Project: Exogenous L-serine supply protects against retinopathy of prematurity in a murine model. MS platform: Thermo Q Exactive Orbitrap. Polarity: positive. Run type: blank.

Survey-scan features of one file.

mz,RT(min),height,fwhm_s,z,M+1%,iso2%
142.0609,4.11,4.2e4,5,-,-,-
150.1022,4.11,3.9e4,7,-,-,-
138.1023,4.11,3.9e4,5,-,-,-
131.0814,4.11,3.7e4,5,-,-,-
164.0926,4.11,3.5e4,8,-,-,-
142.0973,4.11,3.3e4,11,-,-,-
139.0612,4.11,3.3e4,5,-,-,-
168.1127,4.11,3.3e4,5,-,-,-
195.0870,4.11,3.2e4,7,-,-,-
141.0655,4.11,3.2e4,5,-,-,-
139.0863,4.11,3.1e4,5,-,-,-
148.0865,4.11,3.0e4,5,-,-,-
134.0711,4.11,2.9e4,5,-,-,-
129.0657,4.11,2.9e4,5,-,-,-
175.0973,4.11,2.7e4,5,-,-,-
164.0814,4.11,2.6e4,9,-,-,-
111.0667,4.11,2.5e4,7,-,-,-
135.0664,4.11,2.5e4,7,-,-,-
150.0658,4.11,2.5e4,5,-,-,-
115.0503,4.11,2.2e4,5,-,-,-
82.0656,4.11,2.2e4,44,-,-,-
151.0610,4.11,2.1e4,5,-,-,-
177.1117,4.11,1.8e4,23,-,-,-
132.0765,4.11,1.7e4,13,-,-,-
147.0760,4.11,1.6e4,13,-,-,-
166.1073,4.11,1.0e4,9,-,-,-
532.4383,4.13,1.5e4,192,-,-,-
116.0165,4.13,1.3e4,15,-,-,-
385.9848,4.13,1.3e4,55,-,-,-
174.1120,4.13,1.1e4,81,-,-,-
133.0857,4.16,2.4e4,49,-,-,-
87.0921,4.16,1.2e4,16,-,-,-
386.9726,4.16,9.1e3,40,-,-,-
345.0966,4.16,5.8e3,11,-,-,-
158.0960,4.18,8.1e3,78,-,-,-
89.0714,4.20,4.8e4,5,-,-,-
116.0819,4.20,3.6e4,5,-,-,-
115.0866,4.20,3.5e4,5,-,-,-
103.0868,4.20,3.1e4,5,-,-,-
89.0350,4.20,2.8e4,7,-,-,-
103.0504,4.20,2.8e4,9,-,-,-
91.0506,4.20,2.4e4,11,-,-,-
74.0854,4.20,9.5e3,101,-,-,-
292.0698,4.22,7.8e3,21,-,-,-
179.1062,4.22,6.8e3,9,-,-,-
95.0495,4.22,5.8e3,43,-,-,-
138.0911,4.25,4.4e4,21,-,-,-
212.1485,4.25,1.7e4,27,-,-,-
227.1746,4.25,1.5e4,29,-,-,-
152.9480,4.25,8.0e3,68,-,-,-
313.9820,4.25,7.8e3,25,-,-,-
225.0413,4.25,7.0e3,30,-,-,-
203.1384,4.27,3.4e4,39,-,-,-
232.0082,4.27,2.6e4,22,-,-,-
110.0602,4.27,1.9e4,33,-,-,-
146.9478,4.27,1.7e4,47,-,-,-
447.3459,4.27,1.1e4,225,-,-,-
258.9748,4.27,1.1e4,228,-,-,-
212.1638,4.27,6.4e3,24,-,-,-
128.0527,4.29,4.6e4,40,-,-,-
163.0385,4.29,1.1e4,35,-,-,-
259.1222,4.29,5.9e3,7,-,-,-
144.9503,4.31,3.7e4,41,-,-,-
235.0143,4.31,1.3e4,18,-,-,-
125.0960,4.31,8.5e3,45,-,-,-
464.9931,4.31,7.0e3,11,-,-,-
172.1327,4.31,6.2e3,34,-,-,-
227.1270,4.31,6.0e3,25,-,-,-
193.1218,4.31,5.8e3,24,-,-,-
155.1062,4.33,1.9e4,24,-,-,-
296.9777,4.33,1.0e4,24,-,-,-
228.1335,4.33,9.5e3,26,-,-,-
170.1534,4.33,8.7e3,213,-,-,-
132.0653,4.33,8.5e3,59,-,-,-
133.0629,4.33,6.8e3,12,-,-,-
199.0958,4.33,6.7e3,28,-,-,-
161.0916,4.33,6.4e3,21,-,-,-
320.0426,4.36,4.7e4,17,1,13,44
233.0160,4.36,3.0e4,20,-,-,-
311.9834,4.36,1.1e4,21,-,-,-
342.2628,4.36,1.1e4,53,-,-,-
103.0504,4.36,1.0e4,10,-,-,-
130.0683,4.36,9.7e3,20,-,-,-
144.0765,4.36,8.4e3,14,-,-,-
120.0556,4.36,5.8e3,18,-,-,-
149.0131,4.38,1.3e4,116,-,-,-
473.3192,4.38,1.1e4,64,-,-,-
234.0064,4.38,1.1e4,29,-,-,-
421.3342,4.38,7.2e3,17,-,-,-
133.1009,4.38,6.5e3,9,-,-,-
225.1259,4.38,6.5e3,19,-,-,-
315.2997,4.38,6.5e3,21,-,-,-
166.1069,4.38,6.3e3,21,-,-,-
155.0923,4.40,9.6e3,12,-,-,-
187.1435,4.40,5.8e3,29,-,-,-
184.1327,4.42,7.4e3,57,-,-,-
181.0853,4.42,7.1e3,45,-,-,-
162.1120,4.42,7.0e3,41,-,-,-
169.1330,4.42,6.8e3,49,-,-,-
159.0468,4.42,6.2e3,18,-,-,-
